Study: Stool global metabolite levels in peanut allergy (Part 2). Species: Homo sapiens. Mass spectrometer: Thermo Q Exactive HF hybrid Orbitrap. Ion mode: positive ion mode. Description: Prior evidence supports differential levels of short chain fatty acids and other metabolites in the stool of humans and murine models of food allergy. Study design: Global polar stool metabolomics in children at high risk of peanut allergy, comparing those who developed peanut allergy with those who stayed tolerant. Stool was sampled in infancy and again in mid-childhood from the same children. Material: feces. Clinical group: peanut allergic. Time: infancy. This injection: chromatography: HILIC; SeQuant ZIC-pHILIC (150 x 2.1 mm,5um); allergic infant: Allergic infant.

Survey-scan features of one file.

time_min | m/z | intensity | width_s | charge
3.50 | 584.3419 | 2.8e5 | 8 | -
3.50 | 456.3673 | 2.4e5 | 23 | -
3.50 | 500.3572 | 2.3e5 | 12 | -
3.50 | 407.2775 | 2.1e5 | 21 | -
3.50 | 376.2240 | 1.8e5 | 17 | -
3.50 | 439.2909 | 1.6e5 | 14 | -
3.53 | 318.1817 | 9.8e5 | 14 | -
3.53 | 363.2127 | 7.9e5 | 12 | -
3.53 | 328.2238 | 7.2e5 | 21 | 1
3.53 | 673.4385 | 5.3e5 | 8 | 1
3.53 | 389.2696 | 4.2e5 | 16 | -
3.53 | 815.5700 | 4.2e5 | 6 | -
3.53 | 337.1770 | 4.0e5 | 18 | -
3.53 | 366.2016 | 3.4e5 | 16 | -
3.53 | 371.2588 | 3.2e5 | 16 | -
3.53 | 336.1913 | 3.2e5 | 16 | -
3.53 | 289.1550 | 3.2e5 | 14 | -
3.53 | 283.1751 | 2.9e5 | 8 | -
3.53 | 726.4672 | 2.3e5 | 8 | -
3.53 | 402.2024 | 2.3e5 | 14 | -
3.53 | 394.1067 | 2.1e5 | 14 | -
3.53 | 633.3633 | 2.0e5 | 6 | -
3.53 | 469.3527 | 2.0e5 | 14 | -
3.53 | 591.0575 | 1.9e5 | 14 | -
3.53 | 342.2026 | 1.8e5 | 14 | -
3.53 | 334.1778 | 1.7e5 | 16 | -
3.56 | 328.2225 | 9.5e5 | 19 | 1
3.56 | 299.1585 | 9.4e5 | 16 | -
3.56 | 391.2843 | 8.3e5 | 12 | 1
3.56 | 239.1491 | 7.3e5 | 15 | -
3.56 | 607.3160 | 7.2e5 | 8 | -
3.56 | 368.2169 | 6.5e5 | 14 | -
3.56 | 271.1655 | 4.4e5 | 17 | -
3.56 | 426.1626 | 4.1e5 | 8 | -
3.56 | 468.2504 | 4.0e5 | 12 | -
3.56 | 362.3049 | 3.8e5 | 14 | -
3.56 | 337.1751 | 3.7e5 | 16 | -
3.56 | 439.2545 | 3.5e5 | 10 | -
3.56 | 407.2388 | 3.1e5 | 12 | -
3.56 | 799.5706 | 2.7e5 | 8 | 1
3.56 | 605.2946 | 2.6e5 | 14 | -
3.56 | 710.4959 | 2.4e5 | 8 | -
3.56 | 426.4765 | 2.2e5 | 8 | -
3.56 | 382.2450 | 2.1e5 | 8 | -
3.56 | 382.2340 | 1.9e5 | 8 | -
3.56 | 470.2405 | 1.7e5 | 8 | -
3.56 | 275.1390 | 1.7e5 | 14 | -
3.56 | 245.1496 | 1.6e5 | 29 | -
3.56 | 323.1971 | 1.5e5 | 8 | -
3.56 | 310.0852 | 1.5e5 | 20 | -
3.59 | 187.1444 | 4.7e5 | 17 | -
3.59 | 393.2232 | 4.3e5 | 12 | -
3.59 | 373.2444 | 3.9e5 | 17 | -
3.59 | 368.2189 | 3.9e5 | 14 | -
3.59 | 307.1644 | 3.2e5 | 17 | -
3.59 | 609.3261 | 3.1e5 | 14 | 1
3.59 | 768.4775 | 2.2e5 | 10 | 1
3.59 | 329.1484 | 2.0e5 | 12 | -
3.59 | 468.3096 | 1.9e5 | 12 | -
3.59 | 600.3380 | 1.8e5 | 14 | -
3.59 | 432.2818 | 1.7e5 | 13 | -
3.59 | 764.4575 | 1.6e5 | 8 | -
3.63 | 637.4438 | 9.6e5 | 36 | 1
3.63 | 652.3685 | 6.1e5 | 13 | 1
3.63 | 359.2280 | 4.9e5 | 15 | -
3.63 | 551.3220 | 3.9e5 | 13 | 1
3.63 | 412.0631 | 3.8e5 | 21 | -
3.63 | 275.1602 | 3.6e5 | 22 | -
3.63 | 657.3190 | 3.4e5 | 15 | -
3.63 | 213.1235 | 3.2e5 | 24 | -
3.63 | 362.3068 | 2.4e5 | 19 | -
3.63 | 587.3306 | 2.3e5 | 10 | -
3.63 | 232.1675 | 2.2e5 | 13 | -
3.63 | 465.1250 | 2.0e5 | 15 | -
3.63 | 316.1384 | 1.8e5 | 16 | -
3.63 | 300.3351 | 1.7e5 | 20 | -
3.63 | 302.1703 | 1.6e5 | 28 | -
3.63 | 345.2034 | 1.5e5 | 8 | -
3.63 | 575.3267 | 1.5e5 | 8 | -
3.63 | 435.1152 | 1.4e5 | 10 | -
3.66 | 637.4415 | 8.5e5 | 15 | 1
3.66 | 522.2474 | 7.4e5 | 22 | 1
3.66 | 425.2407 | 3.4e5 | 16 | -
3.66 | 239.1390 | 3.1e5 | 22 | -
3.66 | 226.1077 | 3.0e5 | 19 | -
3.66 | 426.4827 | 2.8e5 | 15 | -
3.66 | 208.0972 | 2.5e5 | 27 | -
3.66 | 368.2309 | 2.4e5 | 11 | -
3.66 | 236.1839 | 2.1e5 | 42 | -
3.66 | 470.2273 | 1.6e5 | 9 | -
3.69 | 195.1230 | 1.0e6 | 21 | -
3.69 | 397.2080 | 9.5e5 | 20 | 1
3.69 | 304.1653 | 6.3e5 | 37 | -
3.69 | 437.2392 | 6.2e5 | 31 | 1
3.69 | 522.2429 | 6.1e5 | 40 | 1
3.69 | 318.2012 | 4.2e5 | 64 | -
3.69 | 232.0640 | 4.1e5 | 23 | -
3.69 | 185.1289 | 3.6e5 | 21 | -
3.69 | 551.3162 | 3.5e5 | 15 | 1
3.69 | 442.3147 | 3.4e5 | 25 | -
